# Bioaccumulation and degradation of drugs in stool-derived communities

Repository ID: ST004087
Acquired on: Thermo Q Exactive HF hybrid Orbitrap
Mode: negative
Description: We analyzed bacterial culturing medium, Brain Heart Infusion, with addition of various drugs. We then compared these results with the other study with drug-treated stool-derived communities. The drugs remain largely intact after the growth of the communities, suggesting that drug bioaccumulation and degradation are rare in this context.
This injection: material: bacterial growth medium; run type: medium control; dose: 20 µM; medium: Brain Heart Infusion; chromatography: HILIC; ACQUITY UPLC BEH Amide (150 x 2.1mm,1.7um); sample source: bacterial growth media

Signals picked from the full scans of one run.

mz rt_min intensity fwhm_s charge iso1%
238.003 2.92 2.4e5 2 - -
401.216 2.92 1.7e5 9 - -
423.163 2.93 4.3e5 4 - -
460.028 2.93 3.5e5 1 - -
164.956 2.93 3.2e5 3 - -
372.082 2.93 2.6e5 2 - -
176.020 2.93 2.6e5 2 - -
342.050 2.93 2.3e5 2 - -
572.161 2.93 2.2e5 2 - -
97.237 2.93 1.8e5 3 - -
406.075 2.93 1.8e5 3 - -
332.110 2.93 1.7e5 4 - -
467.035 2.94 9.7e5 1 - -
300.049 2.94 5.5e5 3 - -
433.158 2.94 4.4e5 2 - -
203.019 2.94 3.9e5 2 - -
330.071 2.94 2.7e5 3 - -
88.987 2.94 2.3e5 4 - -
543.690 2.94 1.9e5 4 - -
270.157 2.94 1.9e5 3 - -
567.255 2.94 1.4e5 3 - -
274.105 2.95 1.2e6 3 1 16
89.024 2.95 1.2e6 14 - -
369.058 2.95 8.7e5 2 - -
673.270 2.95 7.8e5 2 1 25
444.247 2.95 5.1e5 3 - -
132.003 2.95 3.7e5 2 - -
404.131 2.95 3.0e5 2 - -
248.078 2.95 2.0e5 5 - -
316.532 2.95 1.9e5 2 - -
432.103 2.95 1.8e5 3 - -
641.147 2.95 1.8e5 2 - -
331.199 2.95 1.5e6 2 1 19
174.101 2.95 1.5e6 2 - -
469.278 2.95 1.4e6 3 1 26
393.222 2.95 1.4e6 2 - -
259.105 2.95 1.3e6 2 - -
188.067 2.95 1.3e6 2 - -
195.051 2.95 1.1e6 4 1 9
156.077 2.95 1.0e6 2 - -
266.088 2.95 1.0e6 3 - -
619.305 2.95 9.0e5 2 - -
180.148 2.95 8.4e5 2 - -
543.170 2.95 7.7e5 2 - -
188.092 2.95 6.6e5 11 1 14
268.055 2.95 6.5e5 1 - -
362.121 2.95 6.1e5 4 1 15
328.174 2.95 6.0e5 2 - -
567.334 2.95 5.7e5 1 - -
420.174 2.95 4.9e5 2 - -
379.136 2.95 4.6e5 2 - -
505.179 2.95 4.5e5 3 1 31
280.104 2.95 4.3e5 4 - -
165.040 2.95 4.2e5 3 - -
387.152 2.95 4.1e5 2 - -
293.099 2.95 3.9e5 3 - -
351.141 2.95 3.7e5 2 - -
110.072 2.95 3.7e5 3 - -
673.317 2.95 2.7e5 3 - -
531.279 2.95 2.7e5 2 - -
174.077 2.95 2.4e5 8 - -
307.115 2.95 2.2e5 3 - -
536.163 2.95 2.1e5 2 - -
206.057 2.95 2.0e5 7 - -
375.152 2.95 1.8e5 3 - -
432.174 2.95 1.7e5 3 - -
443.632 2.95 1.6e5 5 - -
278.125 2.95 1.6e5 4 - -
386.241 2.95 1.3e5 7 - -
68.995 2.96 1.1e6 26 - -
292.115 2.96 9.4e5 2 - -
155.059 2.96 9.1e5 2 - -
242.151 2.96 7.7e5 3 - -
289.116 2.96 6.1e5 2 - -
93.045 2.96 5.7e5 2 - -
472.205 2.96 5.3e5 2 2 40
239.115 2.96 5.0e5 2 - -
61.987 2.96 4.4e5 8 - -
376.102 2.96 4.2e5 3 - -
372.225 2.96 3.1e5 3 - -
430.231 2.96 2.9e5 3 - -
276.084 2.96 2.8e5 5 - -
137.035 2.96 2.5e5 2 - -
391.148 2.96 2.3e5 3 - -
423.665 2.96 2.3e5 3 - -
359.050 2.96 2.3e5 3 - -
108.056 2.96 1.8e5 3 - -
236.077 2.96 1.7e5 10 - -
455.263 2.96 1.6e5 3 - -
235.039 2.96 1.6e5 2 - -
105.018 2.96 1.6e5 2 - -
346.137 2.96 1.5e5 2 - -
425.179 2.96 1.4e5 2 - -
333.142 2.97 1.4e6 2 1 14
243.062 2.97 1.3e6 2 - -
373.209 2.97 1.2e6 3 1 20
215.067 2.97 1.1e6 3 - -
171.041 2.97 8.6e5 2 - -
290.100 2.97 6.9e5 3 - -
358.210 2.97 6.3e5 2 - -
153.148 2.97 4.8e5 2 - -
146.095 2.97 4.2e5 1 - -
331.126 2.97 3.9e5 3 - -
367.136 2.97 3.6e5 2 - -
460.242 2.97 3.2e5 3 - -
340.163 2.97 2.7e5 3 - -
305.018 2.97 2.5e5 2 - -
135.029 2.97 2.3e5 3 - -
402.236 2.97 2.2e5 3 - -
248.089 2.97 2.1e5 2 - -
420.236 2.97 2.1e5 7 - -
416.216 2.97 1.9e5 2 - -
531.206 2.97 1.6e5 2 - -
211.083 2.97 1.1e6 2 - -
388.148 2.97 9.8e5 2 - -
116.928 2.97 8.6e5 13 - -
287.173 2.97 7.6e5 2 - -
337.125 2.97 6.8e5 3 1 25
406.220 2.97 5.8e5 3 - -
359.194 2.97 5.3e5 3 - -
460.224 2.97 4.9e5 2 1 26
361.137 2.97 4.6e5 4 - -
245.089 2.97 4.5e5 2 - -
347.121 2.97 4.4e5 4 - -
492.294 2.97 3.7e5 2 - -
382.173 2.97 3.3e5 3 - -
318.094 2.97 2.8e5 3 - -
444.174 2.97 2.8e5 2 - -
516.280 2.97 2.7e5 2 - -
485.201 2.97 2.4e5 2 - -
403.147 2.97 2.2e5 2 - -
326.147 2.97 2.1e5 2 - -
388.220 2.97 2.1e5 2 - -
162.040 2.97 2.1e5 3 - -
279.066 2.97 1.6e5 3 - -
378.152 2.97 1.6e5 2 - -
222.077 2.97 1.5e5 16 - -
342.119 2.97 1.5e5 2 - -
371.205 2.97 1.5e5 2 - -
394.147 2.97 1.5e5 2 - -
517.263 2.97 1.4e5 2 - -
244.141 2.98 1.5e6 3 - -
320.110 2.98 5.0e5 4 - -
497.102 2.98 4.9e5 2 - -
365.120 2.98 3.9e5 3 - -
317.110 2.98 3.1e5 5 - -
357.104 2.98 3.1e5 3 - -
314.113 2.98 2.6e5 2 - -
395.131 2.98 2.5e5 4 - -
390.116 2.98 2.4e5 2 - -
317.183 2.98 1.8e5 3 - -
314.055 2.98 1.5e5 2 - -
418.158 2.98 1.4e5 3 - -
206.067 2.98 1.4e5 6 - -
491.164 2.99 1.1e6 3 1 18
282.121 2.99 1.1e6 3 1 11
348.105 2.99 8.5e5 3 1 14
519.159 2.99 3.7e5 2 - -
462.185 2.99 3.7e5 3 1 16
242.078 2.99 2.5e5 3 - -
312.132 2.99 2.0e5 3 - -
306.095 2.99 2.0e5 2 - -
487.109 2.99 1.5e5 2 - -
358.066 2.99 1.5e5 3 - -
171.006 2.99 1.5e5 2 - -
113.008 2.99 1.3e5 3 - -
89.024 3.00 9.7e5 2 - -
245.126 3.00 8.7e5 3 - -
274.152 3.00 6.8e5 2 - -
229.046 3.00 4.9e5 3 - -
532.238 3.00 3.4e5 3 1 19
417.103 3.00 3.3e5 2 - -
490.180 3.00 2.0e5 3 - -
520.750 3.00 1.7e5 2 - -
412.113 3.00 1.5e5 6 - -
201.051 3.00 6.7e5 3 - -
317.147 3.00 5.1e5 3 - -
345.178 3.00 4.2e5 3 1 14
404.143 3.00 3.5e5 3 - -
374.132 3.00 3.3e5 3 1 16
217.119 3.00 2.9e5 5 - -
660.809 3.00 2.7e5 3 2 63
344.123 3.00 2.0e5 3 - -
538.706 3.00 1.4e5 3 - -
704.239 3.00 1.3e5 2 - -
230.126 3.01 6.3e5 2 1 8
361.045 3.01 3.6e5 2 - -
521.739 3.01 3.0e5 3 2 48
304.526 3.01 2.4e5 2 - -
610.060 3.01 1.6e5 3 - -
336.042 3.01 1.6e5 2 - -
302.147 3.02 6.9e5 3 1 10
324.529 3.02 5.0e5 2 2 25
268.105 3.02 3.8e5 3 - -
303.167 3.02 2.9e5 2 - -
161.093 3.02 2.4e5 3 - -
414.284 3.02 1.9e5 3 - -
386.278 3.02 1.7e5 4 - -
487.211 3.02 1.7e5 3 - -
269.089 3.03 7.5e5 3 1 9
